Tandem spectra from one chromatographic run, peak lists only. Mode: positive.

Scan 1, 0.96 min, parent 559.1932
strong (>30%): 188.0702
medium (5-30%): 146.0604 189.0738 205.0973
weak (<5%): 159.0917

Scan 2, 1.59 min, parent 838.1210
strong (>30%): 622.0292
medium (5-30%): 144.0798 217.0969 623.0315

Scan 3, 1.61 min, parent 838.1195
strong (>30%): 622.0291
medium (5-30%): 144.0804 217.0968 623.0322

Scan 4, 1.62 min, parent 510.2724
strong (>30%): 144.0803 217.0961
medium (5-30%): 129.1004 145.0828 155.0797 183.0791 218.0983
weak (<5%): 200.1074

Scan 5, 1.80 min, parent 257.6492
strong (>30%): 170.0596
medium (5-30%): 115.0539 123.0425 142.0638 188.0711
weak (<5%): 145.0759

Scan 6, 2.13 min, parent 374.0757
strong (>30%): 163.0383
medium (5-30%): 117.0336 135.0431 145.0275 164.0407 255.0175 273.0272

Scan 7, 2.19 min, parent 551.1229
strong (>30%): 163.0388
medium (5-30%): 135.0444 145.0266 164.0399 273.0280 405.0628 411.0595 429.0672
weak (<5%): 213.0078 255.0167 393.0494 412.0658

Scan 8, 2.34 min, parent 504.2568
strong (>30%): 120.0810 504.2589
medium (5-30%): 121.0809 155.0804 158.0922 175.1199 190.0979 305.1646
weak (<5%): 112.0874 115.0848 191.1262

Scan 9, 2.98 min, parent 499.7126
strong (>30%): 123.0436 222.1119 293.1845
medium (5-30%): 130.0496 163.0389 165.0547 179.0158 195.0092 221.0264 223.1160 294.1900 349.1584 376.1705 463.2021 463.7046
weak (<5%): 129.1384 180.0185 254.0862 266.1630 310.2128 436.1970

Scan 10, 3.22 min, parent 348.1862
strong (>30%): 123.0436 222.1118
medium (5-30%): 124.0469 129.1379 137.0591 165.0539 223.1151 293.1851
weak (<5%): 112.1117 294.1884

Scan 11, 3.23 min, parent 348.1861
strong (>30%): 123.0438 222.1118
medium (5-30%): 112.1120 124.0471 165.0540 223.1151 293.1857
weak (<5%): 129.1385 137.0589

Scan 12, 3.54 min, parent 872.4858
strong (>30%): 872.4851
medium (5-30%): 129.1011 147.0758 185.1650 213.1591 246.1423 326.1747 374.2021 456.2838 502.2957 570.3276 736.4017 749.9224 766.4077 766.9083 799.4435 799.9573 800.4463 863.9662 864.4836 868.5027 869.5005

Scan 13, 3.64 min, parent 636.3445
strong (>30%): 396.2288 396.7317
medium (5-30%): 70.0678 84.0804 86.0988 120.0844 129.1018 175.1177 186.1283 222.1134 274.1015 300.1160 337.1059 387.7147 397.2346 425.2425 454.2050 538.2972 585.2862 586.2944 608.0695
weak (<5%): 136.0755

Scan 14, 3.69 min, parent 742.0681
strong (>30%): 472.2881
medium (5-30%): 129.1036 169.1312 183.1488 211.1453 254.1595 300.1177 371.1554 375.1507 425.2402 454.1936 472.2054 473.2925 474.2922 585.2888 704.0383 704.3714 742.0697
weak (<5%): 157.0977 197.1275 704.7021 705.0363

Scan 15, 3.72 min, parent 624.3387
strong (>30%): 622.0282
medium (5-30%): 540.0053
weak (<5%): 477.9890

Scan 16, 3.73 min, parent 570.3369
strong (>30%): 86.0970 129.1016 132.1004 183.1488 185.1645 187.1066 213.1592 231.1689 326.1704 355.1604 372.1861 455.2557 455.7551 470.2962
medium (5-30%): 72.0819 215.1033 327.1702 327.2018 341.2006 383.7440 556.3348 567.3123

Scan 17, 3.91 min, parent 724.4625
strong (>30%): 724.4637
medium (5-30%): 722.4697
weak (<5%): 120.0830 217.1315 622.0281

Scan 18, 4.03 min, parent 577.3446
strong (>30%): 398.3414 560.3945
medium (5-30%): 129.0539 396.3246 399.3453 561.3944
weak (<5%): 147.0643

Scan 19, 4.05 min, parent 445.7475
strong (>30%): 398.3418 445.7472
medium (5-30%): 85.0291 399.3447

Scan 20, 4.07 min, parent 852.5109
strong (>30%): 852.5121
weak (<5%): 850.4958

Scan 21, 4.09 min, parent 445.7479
strong (>30%): 398.3417 399.3456 445.7464
medium (5-30%): 85.0294 129.0544 400.3510
weak (<5%): 98.0972

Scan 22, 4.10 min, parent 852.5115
strong (>30%): 852.5124
weak (<5%): 850.4951

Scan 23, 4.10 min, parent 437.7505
strong (>30%): 398.3408
medium (5-30%): 85.0298 129.0542 380.3382 399.3484 400.3484 437.7495

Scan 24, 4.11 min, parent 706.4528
strong (>30%): 706.4528
weak (<5%): 704.4380

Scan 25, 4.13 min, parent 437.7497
strong (>30%): 398.3393 399.3399 437.7520
medium (5-30%): 85.0297

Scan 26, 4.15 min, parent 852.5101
strong (>30%): 852.5106
weak (<5%): 850.4961

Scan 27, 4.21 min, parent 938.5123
strong (>30%): 938.5114
weak (<5%): 894.5219 895.5267 896.5292

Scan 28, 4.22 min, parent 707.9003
strong (>30%): 86.0978 120.0820 147.0730 294.1454 455.2512

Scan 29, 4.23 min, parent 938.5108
strong (>30%): 938.5115
medium (5-30%): 894.5228
weak (<5%): 189.0756 398.3448 895.5263 896.5261

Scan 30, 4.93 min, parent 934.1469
strong (>30%): 116.0695 237.1241
medium (5-30%): 86.0975 130.0933 136.0752 137.0783 143.1206 147.1104 184.0733 187.1465 192.0999 229.1541 238.1260 254.1481 256.1472 265.1173 352.1493 934.1495

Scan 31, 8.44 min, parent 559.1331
strong (>30%): 559.1306
weak (<5%): 224.0676

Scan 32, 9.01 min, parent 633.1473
strong (>30%): 633.1495
medium (5-30%): 223.0636 357.0706
weak (<5%): 226.0464 285.0087 287.0027 299.0598 300.0598 301.0597 355.0674 356.0732 359.0247 361.0275 371.1138

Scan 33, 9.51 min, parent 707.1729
strong (>30%): 707.1691
weak (<5%): 225.0597 285.0111 359.0241

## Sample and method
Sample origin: Solanum tuberosum
MS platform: maXis
Preparation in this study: C18 reversed-phase UHPLC on a Bruker maXis Impact, positive polarity, LC-MS and LC-MS/MS.
Sample: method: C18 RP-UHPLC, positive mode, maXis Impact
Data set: Food potato 2018
Tags: Food, potato
